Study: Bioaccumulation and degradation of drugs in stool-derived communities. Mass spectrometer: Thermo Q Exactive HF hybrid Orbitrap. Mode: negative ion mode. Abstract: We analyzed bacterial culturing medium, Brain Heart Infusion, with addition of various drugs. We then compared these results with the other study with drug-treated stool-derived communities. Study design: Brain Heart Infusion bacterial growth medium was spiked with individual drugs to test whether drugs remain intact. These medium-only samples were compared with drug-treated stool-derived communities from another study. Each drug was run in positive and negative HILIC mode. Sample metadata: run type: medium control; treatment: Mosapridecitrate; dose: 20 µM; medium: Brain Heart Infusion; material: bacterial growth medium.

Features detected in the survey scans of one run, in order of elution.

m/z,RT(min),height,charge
209.104,1.87,2.3e5,-
485.262,1.87,1.8e5,-
116.071,1.87,9.0e5,-
229.119,1.87,5.6e5,-
200.056,1.87,3.3e5,-
494.201,1.87,1.4e5,-
455.168,1.88,2.0e5,-
263.058,1.88,1.6e5,-
350.130,1.88,1.5e5,-
191.002,1.89,1.3e6,1
389.097,1.89,6.7e5,1
426.150,1.89,6.0e5,1
209.049,1.89,5.4e5,-
174.077,1.89,4.7e5,-
375.152,1.89,3.4e5,-
231.044,1.89,1.0e6,1
124.062,1.89,8.2e5,-
389.157,1.89,6.7e5,1
588.269,1.89,6.6e5,1
164.057,1.89,6.4e5,-
348.133,1.89,4.4e5,-
551.215,1.89,4.3e5,1
519.210,1.89,3.8e5,1
373.034,1.89,3.2e5,-
295.091,1.89,2.4e5,-
514.198,1.89,2.2e5,-
419.113,1.89,2.1e5,-
376.224,1.89,1.9e5,-
303.120,1.89,1.5e5,-
352.152,1.89,1.5e5,-
363.029,1.89,1.4e5,-
366.131,1.89,1.4e5,-
328.115,1.89,1.3e5,-
336.120,1.90,1.1e6,1
311.065,1.90,3.4e5,-
584.367,1.90,2.9e5,-
370.198,1.90,2.2e5,-
135.970,1.90,1.7e5,-
459.156,1.90,1.6e5,-
625.321,1.90,1.5e5,-
518.226,1.91,5.1e5,1
175.024,1.91,4.7e5,-
441.199,1.91,3.8e5,1
327.029,1.91,3.3e5,-
566.283,1.91,2.8e5,-
477.197,1.91,2.3e5,-
323.106,1.91,1.8e5,-
430.183,1.91,1.6e5,-
351.093,1.91,1.6e5,-
271.111,1.91,1.4e5,-
361.162,1.92,9.6e5,1
228.101,1.92,6.4e5,-
427.137,1.92,6.1e5,-
271.145,1.92,4.7e5,-
505.267,1.92,2.9e5,-
108.019,1.92,2.8e5,-
245.086,1.92,2.6e5,-
113.803,1.92,2.4e5,-
226.145,1.92,1.9e5,-
552.199,1.92,1.7e5,-
103.003,1.92,1.6e5,-
385.125,1.92,1.5e5,-
473.197,1.92,1.4e5,-
590.226,1.92,1.4e5,-
265.019,1.92,1.2e6,-
68.995,1.92,8.7e5,-
152.023,1.92,6.8e5,-
188.092,1.92,6.6e5,1
429.145,1.92,5.4e5,1
353.068,1.92,5.0e5,-
303.060,1.92,3.7e5,-
325.081,1.92,2.7e5,-
228.069,1.92,2.3e5,-
214.022,1.92,2.0e5,-
265.065,1.92,2.0e5,-
191.019,1.93,1.4e6,-
152.986,1.93,1.1e6,-
200.092,1.93,6.0e5,1
172.097,1.93,5.8e5,-
132.056,1.93,3.6e5,-
285.084,1.93,2.3e5,-
113.806,1.93,2.0e5,-
396.117,1.93,1.9e5,-
479.062,1.93,1.4e5,-
267.010,1.93,1.4e5,-
263.081,1.94,1.2e6,1
157.036,1.94,6.3e5,-
472.194,1.94,6.2e5,-
466.148,1.94,5.7e5,1
425.205,1.94,3.7e5,-
386.157,1.94,3.2e5,-
296.957,1.94,3.0e5,-
82.953,1.94,2.8e5,-
385.148,1.94,2.5e5,-
167.001,1.94,2.5e5,-
404.183,1.94,2.4e5,-
416.204,1.94,2.1e5,-
180.033,1.94,1.6e5,-
204.070,1.94,1.6e5,-
293.115,1.94,5.4e5,1
629.237,1.94,4.6e5,1
429.200,1.94,4.3e5,-
211.028,1.94,3.7e5,-
521.226,1.94,1.9e5,-
194.012,1.94,1.7e5,-
390.240,1.95,2.8e5,-
494.179,1.95,2.8e5,-
315.081,1.95,2.4e5,-
426.236,1.95,1.4e5,-
227.046,1.95,1.4e5,-
350.091,1.95,1.3e5,-
201.088,1.96,1.3e6,1
570.351,1.96,3.2e5,1
572.273,1.96,2.0e5,-
602.321,1.96,1.5e5,-
61.987,1.96,5.7e5,-
290.071,1.96,3.3e5,-
185.056,1.96,2.5e5,-
252.948,1.96,2.1e5,-
173.071,1.96,2.0e5,-
323.092,1.96,1.6e5,-
255.072,1.97,1.1e6,1
174.040,1.97,3.8e5,-
154.980,1.97,3.7e5,-
311.140,1.97,3.6e5,-
381.152,1.97,2.1e5,-
140.985,1.97,1.7e5,-
181.098,1.97,1.6e5,-
232.083,1.97,1.3e5,-
225.061,1.98,1.1e6,1
313.114,1.98,8.4e5,-
202.072,1.98,5.6e5,-
131.034,1.98,2.6e5,-
271.130,1.98,1.8e5,-
275.059,1.98,1.8e5,-
393.098,1.98,1.8e5,-
163.061,1.98,1.7e5,-
182.068,1.98,1.5e5,-
269.088,1.98,1.4e5,-
158.045,1.99,1.2e6,1
338.110,1.99,8.2e5,1
283.120,1.99,3.9e5,1
71.013,1.99,3.5e5,-
477.247,1.99,3.4e5,-
213.034,1.99,3.3e5,-
219.077,1.99,3.3e5,-
114.055,1.99,2.9e5,-
439.293,1.99,2.8e5,-
113.007,1.99,2.7e5,-
522.304,1.99,2.7e5,1
112.962,1.99,2.2e5,-
296.100,1.99,2.1e5,-
405.236,1.99,2.0e5,-
149.045,1.99,1.9e5,-
554.273,1.99,1.6e5,-
123.056,1.99,1.6e5,-
291.120,1.99,1.4e5,-
241.083,1.99,1.1e6,1
94.980,1.99,9.6e5,-
184.072,1.99,8.2e5,1
456.233,1.99,4.9e5,1
113.024,1.99,4.4e5,-
298.130,1.99,4.3e5,1
285.113,1.99,4.3e5,-
363.129,1.99,3.0e5,-
325.152,1.99,2.5e5,-
198.077,1.99,2.3e5,-
275.071,1.99,2.3e5,-
250.133,1.99,2.2e5,-
62.283,1.99,1.8e5,-
62.284,1.99,1.8e5,-
98.035,1.99,1.7e5,-
431.192,1.99,1.6e5,-
312.132,1.99,1.6e5,-
169.098,1.99,1.5e5,-
349.061,1.99,1.4e5,-
278.981,1.99,1.3e5,-
464.182,1.99,1.3e5,-
509.262,1.99,1.3e5,-
367.105,2.00,5.7e5,-
368.194,2.00,4.0e5,-
414.200,2.00,3.6e5,-
378.217,2.00,2.8e5,-
143.034,2.00,2.4e5,-
530.239,2.00,2.3e5,1
404.171,2.00,2.0e5,-
411.108,2.00,2.0e5,-
315.019,2.00,1.9e5,-
275.044,2.00,1.8e5,-
590.251,2.00,1.6e5,-
399.225,2.00,1.6e5,-
258.052,2.00,1.5e5,-
557.258,2.00,1.5e5,-
271.145,2.00,1.4e5,-
242.052,2.01,4.7e5,-
493.315,2.01,3.4e5,1
248.023,2.01,2.5e5,-
198.088,2.01,2.4e5,-
388.209,2.01,2.1e5,-
427.293,2.01,1.4e5,-
